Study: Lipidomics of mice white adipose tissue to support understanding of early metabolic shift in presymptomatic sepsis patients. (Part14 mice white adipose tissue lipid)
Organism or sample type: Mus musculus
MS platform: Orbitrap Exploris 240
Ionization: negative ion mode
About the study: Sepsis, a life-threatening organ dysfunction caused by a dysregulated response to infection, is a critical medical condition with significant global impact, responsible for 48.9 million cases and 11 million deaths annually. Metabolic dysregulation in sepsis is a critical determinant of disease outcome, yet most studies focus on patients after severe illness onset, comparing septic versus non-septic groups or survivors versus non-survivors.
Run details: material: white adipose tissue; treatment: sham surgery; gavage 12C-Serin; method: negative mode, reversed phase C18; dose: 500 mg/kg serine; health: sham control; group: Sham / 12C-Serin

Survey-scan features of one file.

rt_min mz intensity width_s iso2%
5.07 848.057 9.3e4 7 92
5.15 803.105 1.0e5 6 -
5.16 953.121 1.1e5 7 93
5.17 720.079 2.4e5 7 -
5.17 768.033 1.1e5 5 -
5.17 492.109 1.1e5 77 -
5.17 346.018 9.5e4 39 -
5.17 745.114 9.5e4 6 47
5.18 667.135 7.2e5 5 43
5.18 718.046 7.0e5 6 13
5.18 764.036 3.8e5 5 90
5.18 788.074 3.1e5 5 78
5.18 712.058 2.8e5 5 -
5.18 203.087 2.3e5 6 -
5.18 493.242 2.1e5 27 -
5.18 727.034 1.9e5 7 75
5.18 769.147 1.9e5 5 46
5.18 780.042 1.7e5 5 62
5.18 709.181 1.6e5 6 63
5.18 778.044 1.5e5 5 -
5.18 792.070 1.4e5 5 -
5.18 703.030 1.4e5 7 -
5.18 798.101 1.2e5 6 50
5.18 663.084 1.2e5 5 -
5.18 687.060 1.1e5 5 -
5.18 688.058 8.9e4 6 -
5.18 741.079 8.8e4 6 -
5.18 731.042 8.7e4 5 -
5.20 693.997 7.0e5 6 -
5.20 563.130 3.6e5 5 36
5.20 738.135 3.6e5 5 -
5.20 739.136 2.8e5 5 41
5.20 774.066 2.0e5 5 49
5.20 754.008 1.8e5 6 -
5.20 662.083 1.3e5 5 -
5.20 924.045 1.3e5 3 82
5.20 696.092 1.2e5 5 -
5.20 203.074 1.0e5 5 -
5.20 719.080 9.5e4 6 -
5.21 789.144 5.6e5 5 59
5.21 756.005 2.2e5 5 40
5.21 502.138 1.6e5 71 79
5.21 686.060 1.5e5 6 -
5.21 722.077 1.2e5 6 -
5.22 210.950 4.3e5 79 -
5.22 697.992 4.3e5 7 32
5.22 671.099 2.7e5 5 47
5.22 702.030 2.4e5 7 -
5.22 767.035 1.5e5 5 -
5.22 461.116 1.3e5 6 27
5.22 906.112 1.2e5 5 -
5.22 579.161 1.1e5 5 -
5.22 512.166 1.0e5 71 38
5.22 998.093 9.8e4 6 -
5.23 914.009 2.3e5 5 94
5.23 207.976 9.5e4 77 -
5.23 242.898 9.0e4 26 -
5.24 219.892 1.7e5 76 -
5.24 223.839 1.2e5 28 -
5.25 219.845 6.7e5 77 -
5.30 840.008 4.8e5 5 40
5.30 838.011 4.2e5 5 -
5.30 755.115 1.5e5 4 -
5.30 827.982 1.5e5 4 -
5.30 829.115 1.4e5 4 -
5.30 774.039 1.3e5 4 84
5.30 201.802 1.1e5 75 -
5.31 829.980 2.6e5 4 54
5.31 257.819 1.7e5 75 -
5.31 848.040 1.6e5 5 103
5.31 756.115 1.3e5 3 -
5.32 835.032 2.2e5 5 44
5.32 231.932 1.0e5 11 -
5.33 203.087 4.9e5 5 -
5.33 791.144 2.6e5 6 -
5.33 815.141 2.1e5 6 -
5.33 203.074 2.0e5 5 -
5.33 905.978 1.9e5 5 50
5.33 902.113 1.5e5 6 -
5.33 895.016 1.4e5 5 -
5.33 352.853 1.4e5 17 -
5.33 201.071 1.0e5 5 -
5.34 789.144 4.9e5 6 -
5.34 831.112 3.5e5 5 -
5.34 867.009 3.2e5 5 -
5.34 866.007 2.7e5 5 -
5.34 653.088 1.9e5 3 35
5.34 903.980 1.7e5 5 -
5.34 903.115 1.5e5 7 -
5.34 902.038 1.5e5 5 -
5.34 903.036 1.4e5 5 -
5.34 938.043 1.4e5 5 -
5.34 576.863 1.1e5 9 -
5.34 730.178 1.1e5 14 -
5.34 226.966 1.0e5 38 -
5.34 808.037 1.0e5 13 -
5.34 897.020 1.0e5 5 -
5.34 824.542 9.5e4 7 -
5.34 220.814 9.2e4 48 -
5.35 833.034 3.1e5 5 -
